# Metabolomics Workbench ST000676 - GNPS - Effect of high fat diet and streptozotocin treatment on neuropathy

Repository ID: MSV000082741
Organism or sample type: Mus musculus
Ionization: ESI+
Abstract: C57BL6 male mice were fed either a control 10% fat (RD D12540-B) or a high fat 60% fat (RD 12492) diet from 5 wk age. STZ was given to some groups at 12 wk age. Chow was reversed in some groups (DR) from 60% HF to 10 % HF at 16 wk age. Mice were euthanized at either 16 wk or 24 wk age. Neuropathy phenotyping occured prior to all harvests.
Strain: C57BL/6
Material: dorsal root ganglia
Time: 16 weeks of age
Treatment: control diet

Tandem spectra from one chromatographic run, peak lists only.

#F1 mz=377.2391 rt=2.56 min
{"peak_list": [[59.0629,5.9],[98.9759,5.2],[107.0524,1.6],[214.9513,11.2],[217.0632,4.5],[256.9619,57.6],[261.0389,13.9],[261.0555,3.7],[316.9059,5.4],[316.9763,6.8],[320.1758,2.7],[336.1846,24.9],[377.2433,100.0]]}

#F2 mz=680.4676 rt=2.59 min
{"peak_list": [[184.0723,42.5],[267.2727,2.5],[439.1949,3.1],[495.2602,13.1],[495.4012,37.6],[551.3317,15.1],[607.3910,21.6],[607.4275,2.2],[662.3951,12.8],[662.4191,2.9],[663.4515,100.0],[678.2664,2.7]]}

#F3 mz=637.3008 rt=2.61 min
{"peak_list": [[337.0229,4.4],[393.0901,3.7],[469.1066,1.0],[525.1786,12.2],[581.2438,41.1],[637.3003,100.0]]}

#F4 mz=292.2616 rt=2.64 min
{"peak_list": [[69.0706,1.2],[124.0728,3.1],[124.1184,3.1],[218.1929,1.0],[232.9538,3.2],[274.1771,2.3],[275.2612,9.3],[292.2628,100.0]]}

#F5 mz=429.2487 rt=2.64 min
{"peak_list": [[59.0662,21.3],[85.0330,24.6],[295.1904,100.0],[309.0394,11.7],[309.2081,25.1],[311.2965,11.7],[312.3146,15.7],[368.9534,8.5],[369.2327,8.5],[370.2967,17.1],[370.3238,8.5],[371.3695,17.1],[383.3298,47.8],[394.3708,17.6]]}

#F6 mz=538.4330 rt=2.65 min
{"peak_list": [[184.0730,14.4],[363.3258,2.8],[390.3237,4.1],[397.3125,2.7],[397.3307,4.7],[502.4583,100.0],[520.3641,4.3],[538.4395,12.0]]}

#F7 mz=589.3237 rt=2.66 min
{"peak_list": [[59.0625,9.8],[88.1112,0.6],[425.1962,0.6],[503.4573,1.3],[529.1462,2.0],[529.1900,2.7],[529.3215,2.0],[589.3265,100.0]]}

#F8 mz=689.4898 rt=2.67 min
{"peak_list": [[177.1064,0.7],[184.0687,2.2],[347.2292,1.4],[397.2258,0.8],[415.1972,1.6],[484.3685,1.5],[548.4658,0.6],[629.1831,0.6],[645.2195,0.6],[654.4435,3.0],[654.4550,2.4],[654.4671,2.0],[680.9763,11.7],[689.4958,100.0]]}

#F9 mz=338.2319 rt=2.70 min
{"peak_list": [[59.0632,100.0],[60.0648,22.7],[60.0835,26.3],[84.0856,3.2],[127.0887,6.3],[149.0291,3.4],[205.0864,8.0],[255.1463,11.2],[256.2577,6.7],[279.0835,9.4],[280.0941,14.1],[320.2978,2.5],[321.1737,5.0]]}

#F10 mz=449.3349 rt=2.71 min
{"peak_list": [[59.0633,100.0],[279.0970,14.0],[326.8712,3.8],[347.2154,11.7],[348.2268,46.9],[386.3513,12.4],[432.3311,17.4]]}

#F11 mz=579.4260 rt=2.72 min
{"peak_list": [[301.1397,100.0],[570.9153,4.6],[579.4258,25.1]]}

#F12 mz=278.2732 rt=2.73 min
{"peak_list": [[98.9747,15.8],[121.0281,7.8],[149.0240,100.0],[158.0135,21.3],[195.1188,3.2],[205.0855,19.6],[218.0747,3.7],[237.0851,3.1],[243.1236,4.7],[261.2367,9.0],[278.2751,2.5]]}

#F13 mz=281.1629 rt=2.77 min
{"peak_list": [[121.0283,3.0],[122.0337,4.1],[123.0388,3.0],[149.0229,47.7],[150.0257,84.3],[151.0283,100.0],[205.0853,4.2],[206.0900,10.9],[207.0916,14.2],[281.1664,22.6]]}

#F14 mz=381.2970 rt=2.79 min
{"peak_list": [[59.0632,2.9],[86.0997,1.0],[102.1269,32.3],[103.0885,6.3],[103.1321,9.2],[172.9465,2.4],[234.0721,1.6],[234.1142,0.8],[349.2942,7.9],[353.2305,3.0],[363.1999,8.1],[363.2510,3.0],[363.3371,1.0],[381.2944,100.0]]}

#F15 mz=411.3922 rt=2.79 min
{"peak_list": [[59.0624,26.3],[127.1034,6.3],[128.9504,4.8],[150.0288,3.4],[329.2518,2.5],[337.3325,12.8],[393.3413,2.8],[393.3627,20.8],[411.3933,100.0]]}

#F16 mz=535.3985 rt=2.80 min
{"peak_list": [[89.0610,4.8],[133.0846,3.7],[177.1196,3.1],[221.1339,6.8],[256.2962,66.1],[256.9609,2.2],[257.3030,56.7],[393.3329,2.7],[394.3371,10.0],[475.2468,2.0],[517.3439,4.2],[526.8868,29.6],[526.9150,4.7],[535.3942,100.0]]}

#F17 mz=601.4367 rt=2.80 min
{"peak_list": [[59.0641,2.6],[87.0519,3.2],[89.0584,4.0],[133.0838,5.9],[155.1810,4.3],[177.1102,8.6],[184.0710,2.3],[313.3089,6.1],[323.2988,12.3],[540.2020,18.0],[541.2061,4.0],[592.9180,10.4],[592.9330,16.7],[601.4303,100.0]]}

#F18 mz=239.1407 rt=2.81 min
{"peak_list": [[84.0886,14.0],[105.0356,38.8],[126.0924,17.1],[127.0498,17.2],[128.0354,17.3],[141.1046,24.2],[154.0850,28.4],[155.0384,25.4],[155.0516,19.0],[163.0720,80.3],[170.0808,13.3],[197.0853,100.0],[197.1087,14.3],[221.1728,15.1]]}

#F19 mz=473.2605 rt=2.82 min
{"peak_list": [[59.0629,12.3],[104.9944,2.1],[132.1059,3.6],[195.0631,2.9],[301.1403,5.4],[412.2829,6.4],[413.1316,2.1],[413.2650,10.6],[429.3053,4.3],[430.2767,4.3],[430.2972,4.3],[473.2584,100.0]]}

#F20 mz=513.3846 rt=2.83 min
{"peak_list": [[59.0659,2.9],[87.0490,1.6],[89.0633,3.9],[133.0834,6.0],[177.1106,4.2],[199.1202,1.8],[221.1365,2.5],[240.2365,2.9],[256.3000,1.3],[313.3112,3.0],[384.2349,6.9],[477.2488,4.6],[504.8723,34.8],[513.3854,100.0]]}

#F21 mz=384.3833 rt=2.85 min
{"peak_list": [[88.1101,1.6],[219.2026,1.5],[280.3055,2.8],[282.3159,3.1],[284.3324,2.3],[296.3327,7.6],[301.1362,4.1],[302.1410,14.7],[338.3540,5.0],[366.3291,2.9],[366.3519,4.9],[367.2583,3.6],[367.3616,3.9],[384.3806,100.0]]}

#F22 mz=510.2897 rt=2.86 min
{"peak_list": [[86.0988,1.8],[104.1069,6.3],[124.9386,0.8],[167.9807,6.6],[184.0726,13.6],[237.1468,0.8],[256.2954,1.1],[449.2374,33.6],[452.2071,1.4],[467.2614,2.4],[492.3220,0.9],[492.3446,1.6],[492.3640,1.4],[510.2894,100.0]]}

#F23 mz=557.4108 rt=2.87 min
{"peak_list": [[89.0602,4.6],[133.0816,3.1],[177.1112,4.9],[253.9738,2.3],[256.2974,4.2],[279.0957,5.3],[357.0797,3.6],[371.2288,3.5],[372.1028,3.9],[373.0824,2.8],[373.1051,2.4],[547.3201,2.7],[548.8950,11.3],[557.4141,100.0]]}

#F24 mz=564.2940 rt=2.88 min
{"peak_list": [[423.3383,2.3],[443.2235,55.0],[461.2364,4.3],[504.2741,100.0],[564.2971,52.5]]}

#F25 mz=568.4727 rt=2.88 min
{"peak_list": [[256.2995,100.0],[257.3038,2.3],[301.2721,6.2],[359.2966,3.1],[447.2171,4.9],[449.2252,2.5],[466.3311,2.2],[467.3344,4.9],[508.2771,4.7],[510.2823,8.6],[510.3018,6.5],[550.3665,3.1],[551.4537,15.5],[568.4758,62.4]]}

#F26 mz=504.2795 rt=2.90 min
{"peak_list": [[174.1247,2.6],[256.3034,8.4],[313.2741,2.1],[364.8566,8.4],[390.3583,7.0],[443.1973,2.5],[443.2235,26.3],[461.2323,6.3],[504.2834,100.0]]}

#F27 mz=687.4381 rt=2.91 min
{"peak_list": [[149.0206,4.2],[163.1091,2.9],[169.0230,2.2],[256.2998,3.7],[279.1656,4.8],[291.2391,3.9],[391.2763,2.3],[391.2931,7.9],[392.2866,10.2],[409.3103,3.5],[477.2007,3.8],[678.9285,77.5],[687.4409,100.0]]}

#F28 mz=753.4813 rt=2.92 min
{"peak_list": [[165.0911,4.3],[256.2876,2.1],[257.3041,2.6],[291.2251,3.8],[521.2208,2.2],[608.2452,3.2],[673.3751,3.3],[681.9001,2.5],[685.3369,2.5],[691.2301,1.7],[741.4238,1.8],[744.9651,63.1],[745.4473,5.3],[753.4861,100.0]]}

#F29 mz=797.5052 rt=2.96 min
{"peak_list": [[256.3015,5.0],[257.3018,1.0],[291.2303,1.1],[652.3547,1.9],[693.2462,1.6],[725.9302,1.7],[735.2983,1.7],[736.1578,1.0],[737.2170,1.3],[737.2515,3.4],[737.3129,1.7],[788.9929,44.1],[789.5062,2.1],[797.5057,100.0]]}

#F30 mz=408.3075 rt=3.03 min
{"peak_list": [[81.0188,6.7],[149.0224,27.6],[178.1201,7.1],[195.1255,9.8],[206.1480,6.2],[221.1735,49.3],[222.1821,9.4],[250.1753,56.5],[266.1698,25.6],[362.3011,13.7],[391.2792,25.0],[391.3456,13.6],[406.2977,13.4],[408.3069,100.0]]}

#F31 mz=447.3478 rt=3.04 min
{"peak_list": [[89.0663,4.8],[111.1128,5.3],[133.0856,10.4],[199.1284,4.8],[256.3043,21.6],[313.3172,8.0],[318.2019,13.9],[343.0052,8.3],[406.3123,9.1],[415.2548,4.6],[429.3568,11.6],[430.3220,36.1],[438.8338,80.4],[447.3422,100.0]]}

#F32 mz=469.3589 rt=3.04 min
{"peak_list": [[59.0632,9.6],[88.1143,11.7],[89.0582,9.8],[133.0850,6.4],[177.1134,3.7],[256.3004,22.3],[297.3113,2.4],[340.2334,15.4],[409.2652,28.1],[426.3015,8.6],[451.3309,13.3],[452.3700,11.8],[460.8474,45.8],[469.3530,100.0]]}

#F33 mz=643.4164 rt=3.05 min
{"peak_list": [[209.1149,3.2],[247.2088,3.6],[256.2991,8.4],[257.3043,10.5],[258.3122,3.7],[291.2277,5.7],[356.1041,2.4],[365.1407,2.2],[563.3193,2.0],[571.8351,8.4],[634.8985,100.0],[635.4142,3.8],[643.4133,80.2]]}

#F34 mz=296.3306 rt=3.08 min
{"peak_list": [[121.0281,3.2],[149.0226,100.0],[205.0844,19.3],[279.1583,20.6],[296.3300,31.4]]}

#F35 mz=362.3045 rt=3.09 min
{"peak_list": [[57.0725,2.5],[71.0876,2.3],[85.1029,2.1],[95.0861,2.8],[109.1010,2.0],[123.1169,2.1],[253.2523,21.8],[271.2647,4.3],[283.2648,2.7],[327.2883,100.0],[345.2985,62.0]]}

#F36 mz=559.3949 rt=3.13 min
{"peak_list": [[59.0610,23.1],[123.1169,3.7],[184.1712,2.3],[214.8353,9.9],[280.3011,5.7],[281.1455,19.8],[360.0617,3.2],[425.1098,13.9],[445.9709,3.6],[488.4166,7.5],[499.1569,100.0],[509.2833,3.8]]}

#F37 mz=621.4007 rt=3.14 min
{"peak_list": [[121.0651,2.7],[291.2307,4.5],[342.3688,2.7],[343.3593,2.0],[343.3842,6.8],[366.3444,2.5],[541.3022,2.7],[549.8126,9.9],[558.3647,2.3],[565.2968,2.8],[609.3675,3.1],[612.8876,53.0],[613.3933,5.1],[621.3995,100.0]]}

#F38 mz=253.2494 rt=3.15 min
{"peak_list": [[55.0591,19.3],[57.0729,68.8],[67.0644,21.3],[81.0710,35.2],[83.0897,35.6],[85.1008,48.0],[95.0880,12.7],[95.0969,25.4],[236.1564,100.0],[236.1785,70.0]]}

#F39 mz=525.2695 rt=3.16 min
{"peak_list": [[184.0822,3.7],[256.3003,3.1],[391.2141,7.3],[405.2272,22.9],[465.2507,100.0],[508.4321,10.9]]}

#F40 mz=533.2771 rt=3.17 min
{"peak_list": [[59.0655,0.7],[133.1009,0.9],[433.1524,4.4],[471.2720,0.6],[473.2682,2.3],[498.3980,1.8],[531.5986,1.2],[533.2761,100.0]]}

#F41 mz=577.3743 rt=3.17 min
{"peak_list": [[247.2115,1.8],[280.1680,1.9],[291.2253,5.8],[299.3149,7.9],[475.3744,34.7],[517.1353,5.2],[519.3441,5.2],[519.3669,23.3],[541.3735,2.6],[541.3900,5.3],[568.8679,56.1],[577.3751,100.0]]}

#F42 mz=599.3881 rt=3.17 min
{"peak_list": [[71.0871,4.6],[121.0579,3.0],[121.0688,3.0],[133.0844,6.8],[163.1095,2.3],[175.0912,2.4],[219.1751,2.7],[220.1698,4.0],[291.2314,6.2],[527.8060,2.1],[539.1705,16.8],[582.4601,4.4],[590.8797,97.6],[599.3904,100.0]]}

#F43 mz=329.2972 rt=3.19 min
{"peak_list": [[59.0650,6.0],[98.9833,27.9],[135.0767,11.2],[174.9906,17.3],[176.9868,5.2],[250.9926,8.3],[252.9880,8.3],[269.2974,10.0],[311.3062,7.7],[311.3411,5.4],[311.3594,12.3],[312.2886,11.6],[312.3144,7.7],[329.3002,100.0]]}

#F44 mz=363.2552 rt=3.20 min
{"peak_list": [[57.0722,4.7],[71.0870,2.2],[95.0852,2.2],[149.0228,4.3],[253.2504,4.7],[254.2561,20.9],[272.2659,4.7],[327.2899,3.3],[328.2921,100.0],[345.2994,3.5],[346.3029,64.9],[363.2509,5.0]]}

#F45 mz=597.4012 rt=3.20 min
{"peak_list": [[203.1472,3.6],[219.1722,100.0],[298.2827,3.6],[319.1171,3.8],[580.3669,11.8],[580.4446,2.5],[597.4045,52.0]]}

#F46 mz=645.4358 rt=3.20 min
{"peak_list": [[301.1399,100.0],[367.2828,16.1],[628.4548,2.3],[645.4313,23.4]]}

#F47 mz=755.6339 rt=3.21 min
{"peak_list": [[59.0618,6.4],[59.0760,1.0],[329.2417,7.6],[411.2337,11.9],[411.2589,5.6],[667.5255,3.0],[695.4734,0.8],[695.4891,2.3],[695.5077,1.5],[737.4703,2.4],[755.6249,100.0]]}

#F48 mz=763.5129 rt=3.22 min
{"peak_list": [[309.2101,16.6],[383.2492,6.7],[401.2585,8.5],[419.2227,7.2],[578.5208,3.0],[616.4157,1.0],[635.4873,10.7],[653.5023,17.6],[653.5618,1.1],[690.4415,2.4],[690.4953,0.6],[727.5405,22.2],[745.4662,0.5],[763.5159,100.0]]}

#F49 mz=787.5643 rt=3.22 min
{"peak_list": [[309.2115,16.3],[383.2458,5.8],[401.2550,4.1],[443.2648,70.0],[635.4949,7.3],[653.4993,7.0],[667.5205,3.1],[727.5397,29.6],[787.5531,100.0]]}

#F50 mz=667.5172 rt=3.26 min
{"peak_list": [[257.3095,1.0],[270.3172,2.9],[282.3162,7.9],[301.1435,3.4],[309.2130,16.9],[323.2257,7.0],[383.2454,5.5],[415.2761,4.0],[563.2224,1.6],[563.2526,0.5],[607.3946,0.5],[607.4962,10.4],[631.6160,3.0],[667.5135,100.0]]}

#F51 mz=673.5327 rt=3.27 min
{"peak_list": [[282.3172,14.2],[283.3170,9.6],[329.2446,69.6],[367.2719,3.6],[367.2805,11.5],[389.2626,7.9],[395.2925,4.5],[468.3813,1.4],[638.4650,1.6],[664.9109,4.1],[673.5368,100.0]]}

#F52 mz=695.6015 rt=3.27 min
{"peak_list": [[310.3091,6.3],[310.3564,3.1],[350.3069,20.8],[351.0908,3.3],[351.2746,5.0],[351.3075,100.0],[413.2651,14.5],[417.3199,7.3],[417.3690,3.6],[580.5314,76.1],[580.5583,15.0],[635.5011,4.5],[686.9313,11.7],[695.5992,51.1]]}

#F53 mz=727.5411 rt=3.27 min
{"peak_list": [[301.1357,2.8],[309.2100,10.5],[323.2180,3.3],[383.2380,4.2],[383.2588,5.7],[413.2652,2.4],[443.2677,30.7],[667.5164,100.0],[668.4916,2.1],[683.4528,2.1],[727.5393,31.4]]}

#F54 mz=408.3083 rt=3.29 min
{"peak_list": [[94.0266,6.0],[149.0224,97.3],[150.0900,5.8],[167.0329,14.6],[178.1178,6.2],[221.1757,50.3],[222.1849,6.1],[250.1784,59.5],[261.1482,8.0],[266.1714,16.8],[279.1570,13.3],[362.3039,15.8],[391.2854,100.0],[408.3064,74.7]]}

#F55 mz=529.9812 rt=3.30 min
{"peak_list": [[83.0873,0.9],[140.1420,6.3],[256.2632,12.0],[469.7778,0.9],[473.9175,25.0],[528.2794,2.0],[529.9783,100.0]]}

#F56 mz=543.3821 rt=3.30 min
{"peak_list": [[132.0524,3.3],[149.0740,6.8],[243.1298,2.6],[294.2756,5.3],[336.2900,20.0],[413.3199,100.0],[439.1909,2.6],[483.2480,3.6],[525.3615,32.4],[525.3870,12.0],[543.3757,32.9]]}

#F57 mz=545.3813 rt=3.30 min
{"peak_list": [[415.3173,22.2],[485.1456,3.4],[527.3519,8.7],[527.3817,7.0],[545.3836,100.0]]}

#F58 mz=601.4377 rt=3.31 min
{"peak_list": [[59.0631,6.1],[322.3568,2.5],[413.3090,19.6],[413.3377,4.8],[463.2918,3.0],[467.1824,3.0],[481.2125,16.5],[525.3804,14.5],[541.2009,4.4],[541.2354,3.3],[541.2534,3.3],[541.3174,3.3],[543.3806,9.9],[601.4338,100.0]]}

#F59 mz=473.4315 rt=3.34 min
{"peak_list": [[59.0615,42.6],[88.1128,80.2],[195.1119,6.8],[270.3161,6.0],[271.3148,6.7],[353.2436,16.0],[386.2694,19.1],[413.2108,28.8],[413.2496,21.8],[413.2666,99.6],[413.3703,12.3],[414.2639,20.6],[415.2946,7.4],[473.4350,100.0]]}

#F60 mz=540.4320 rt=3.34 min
{"peak_list": [[149.0923,4.4],[165.0955,4.2],[191.1060,23.1],[211.0949,4.3],[217.0863,4.7],[235.1056,6.0],[253.1047,25.0],[270.3125,20.1],[271.1176,6.7],[480.2303,6.7],[482.2433,7.5],[522.4276,7.3],[523.4004,54.2],[540.4266,100.0]]}
